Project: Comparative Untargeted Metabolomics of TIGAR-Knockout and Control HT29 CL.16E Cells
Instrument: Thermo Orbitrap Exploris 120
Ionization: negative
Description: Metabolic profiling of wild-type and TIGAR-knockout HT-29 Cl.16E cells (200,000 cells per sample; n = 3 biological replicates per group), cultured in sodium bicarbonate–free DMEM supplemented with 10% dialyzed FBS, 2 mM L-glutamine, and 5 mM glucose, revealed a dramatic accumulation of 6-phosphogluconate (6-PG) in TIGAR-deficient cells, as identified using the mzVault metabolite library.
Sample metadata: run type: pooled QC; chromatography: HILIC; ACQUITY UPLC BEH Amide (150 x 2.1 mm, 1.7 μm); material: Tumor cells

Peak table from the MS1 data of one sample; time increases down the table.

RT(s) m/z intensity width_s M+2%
304 497.094 3.5e5 3 -
304 513.068 1.4e5 2 -
304 519.076 1.4e5 3 -
304 540.054 1.1e5 2 -
305 533.113 4.8e5 4 -
305 635.143 3.1e5 2 -
305 590.134 1.5e5 2 -
305 429.110 1.4e5 4 -
305 405.114 1.3e5 3 -
305 498.043 1.2e5 5 -
305 440.132 4.9e5 2 -
305 450.173 3.2e5 2 -
305 548.112 2.8e5 7 -
305 578.134 2.6e5 3 -
305 516.052 1.7e5 4 -
305 435.173 7.0e5 2 -
305 561.108 4.0e5 4 -
305 892.189 3.2e5 3 29
305 914.170 1.8e5 3 26
305 407.946 1.3e5 2 -
305 580.218 1.2e5 5 -
306 623.062 3.6e5 3 15
306 536.113 2.9e5 3 -
306 691.004 1.7e5 2 -
306 611.968 1.1e5 2 -
306 601.079 6.7e5 3 23
306 430.075 3.7e5 3 -
306 776.122 2.2e5 2 -
306 518.101 2.2e5 3 -
306 900.183 1.6e5 2 -
306 597.146 1.5e5 2 -
306 663.049 1.4e5 3 -
307 609.128 4.8e5 2 -
307 515.102 4.0e5 5 -
307 424.048 3.5e5 5 -
307 579.116 3.1e5 4 -
307 595.095 1.4e5 3 -
307 487.090 1.3e5 2 -
307 416.053 1.3e5 5 -
307 403.986 1.2e5 2 -
307 562.092 5.5e5 6 -
307 661.091 3.7e5 2 -
307 805.142 2.2e5 1 -
307 596.098 1.9e5 4 -
307 458.009 1.6e5 1 -
307 448.086 1.6e5 2 -
307 577.102 1.1e5 5 -
307 565.091 6.0e5 6 -
307 712.160 5.6e5 3 -
307 797.090 4.0e5 2 -
307 464.913 2.7e5 2 -
307 458.915 2.0e5 2 -
307 504.124 1.8e5 2 -
308 402.027 6.9e5 2 -
308 775.108 2.7e5 2 -
308 636.043 3.2e5 4 -
308 935.139 2.0e5 2 -
308 950.149 2.1e5 2 -
309 566.104 4.7e5 4 -
309 932.111 4.2e5 2 -
309 606.466 3.5e5 4 -
310 402.995 7.1e5 2 -
310 617.059 4.7e5 3 -
310 942.588 4.2e5 2 -
310 497.057 3.6e5 2 -
311 628.556 5.3e5 4 -
311 726.028 2.9e5 5 -
311 759.059 2.5e5 2 -
311 580.101 3.7e5 4 -
311 424.048 2.5e5 2 -
311 630.254 2.1e5 1 -
311 644.266 1.9e5 1 -
312 579.118 3.6e5 3 -
312 524.077 1.9e5 2 -
312 430.164 1.8e5 13 -
312 558.063 1.7e5 2 -
312 403.986 1.5e5 4 -
312 586.090 4.3e5 3 -
312 609.128 3.2e5 4 -
312 406.092 3.2e5 2 -
312 505.119 2.3e5 2 -
312 492.194 2.2e5 2 -
312 495.086 2.1e5 1 -
312 533.113 1.7e5 4 -
312 536.113 1.3e5 4 -
312 394.056 1.9e5 4 -
312 431.149 1.5e5 10 -
312 531.152 1.5e5 2 -
312 518.102 1.2e5 5 -
312 496.160 1.1e5 3 -
313 619.069 2.1e5 4 -
313 476.047 1.6e5 2 -
313 623.061 1.4e5 3 -
313 517.136 1.3e5 4 -
313 601.079 2.5e5 3 -
313 515.102 2.4e5 5 -
314 557.019 1.5e5 2 -
314 395.087 2.6e5 2 -
314 459.059 3.4e5 2 -
314 733.122 2.7e5 2 -
314 520.081 2.2e5 3 -
315 534.026 3.9e5 2 -
315 565.091 2.6e5 3 -
315 758.102 1.9e5 2 -
315 481.096 1.9e5 2 -
315 456.048 1.9e5 2 -
315 473.080 1.9e5 2 -
315 487.115 1.4e5 2 -
315 516.014 1.3e5 2 -
315 736.121 6.8e5 2 -
315 491.085 6.5e5 2 -
315 398.955 6.2e5 2 -
315 422.900 3.0e5 2 -
315 421.157 2.4e5 2 -
315 440.911 2.2e5 2 -
315 552.036 1.3e5 2 -
315 513.067 1.1e5 2 -
316 476.075 2.0e5 2 -
316 527.102 1.4e5 2 -
316 910.198 1.3e5 2 -
316 509.100 1.2e5 3 -
316 602.089 1.1e5 5 -
316 686.072 4.6e5 4 -
316 646.079 1.9e5 4 -
316 593.135 1.6e5 3 -
316 429.038 1.6e5 4 -
316 409.065 1.4e5 6 -
316 752.130 1.3e5 2 -
316 702.046 1.3e5 4 -
316 441.036 4.9e5 3 9
317 455.071 2.9e5 3 -
317 433.095 1.8e5 6 -
317 539.004 1.7e5 4 -
317 620.102 1.7e5 6 -
317 698.122 1.5e5 4 -
317 1033.203 1.4e5 2 -
317 635.122 6.2e5 2 6
317 935.234 3.2e5 2 -
317 504.132 1.5e5 5 -
317 528.133 1.2e5 4 -
317 651.094 1.2e5 2 -
317 831.056 5.0e5 2 17
317 420.011 3.5e5 2 -
317 418.022 2.5e5 4 -
317 616.069 1.9e5 5 -
317 442.084 1.7e5 6 -
317 749.062 1.6e5 2 -
317 484.027 1.6e5 2 -
317 651.037 1.5e5 8 -
317 531.132 1.4e5 5 -
317 853.038 1.2e5 2 -
317 578.133 1.1e5 4 -
318 784.039 4.4e5 4 21
318 809.075 4.0e5 2 13
318 460.095 2.2e5 5 -
318 494.082 1.9e5 2 -
318 415.084 1.8e5 5 -
318 632.064 1.4e5 5 -
318 882.007 2.1e5 2 -
318 636.971 1.4e5 3 26
318 929.023 1.2e5 2 -
318 762.057 5.6e5 3 22
318 622.067 3.0e5 4 -
319 570.994 1.6e5 2 -
319 530.963 2.6e5 1 -
319 761.053 2.0e5 2 -
319 473.026 1.3e5 2 -
320 663.086 7.3e5 2 -
320 540.054 4.5e5 2 -
320 663.014 4.0e5 2 -
320 497.063 2.1e5 2 -
320 408.996 1.3e5 5 -
320 1041.136 1.3e5 1 -
320 488.989 6.6e5 1 -
320 511.110 2.2e5 2 -
320 919.131 2.0e5 2 -
320 999.049 1.9e5 2 -
320 700.970 1.6e5 2 -
320 548.955 1.4e5 1 -
320 393.000 1.3e5 1 -
320 978.141 1.3e5 1 -
320 587.269 1.1e5 1 -
320 643.025 7.5e5 2 -
320 432.993 5.6e5 2 -
320 490.946 4.5e5 3 -
320 604.057 3.5e5 2 -
320 943.166 3.2e5 2 -
320 452.037 2.5e5 2 -
320 725.062 2.3e5 1 -
320 921.055 1.8e5 2 -
320 909.124 1.5e5 2 -
320 813.109 1.3e5 3 -
320 549.109 1.1e5 4 -
321 399.095 7.5e5 2 -
321 965.149 3.7e5 2 -
321 611.145 3.2e5 3 -
321 713.147 3.1e5 2 -
321 706.979 2.7e5 1 -
321 747.040 1.9e5 2 -
321 939.036 1.7e5 2 -
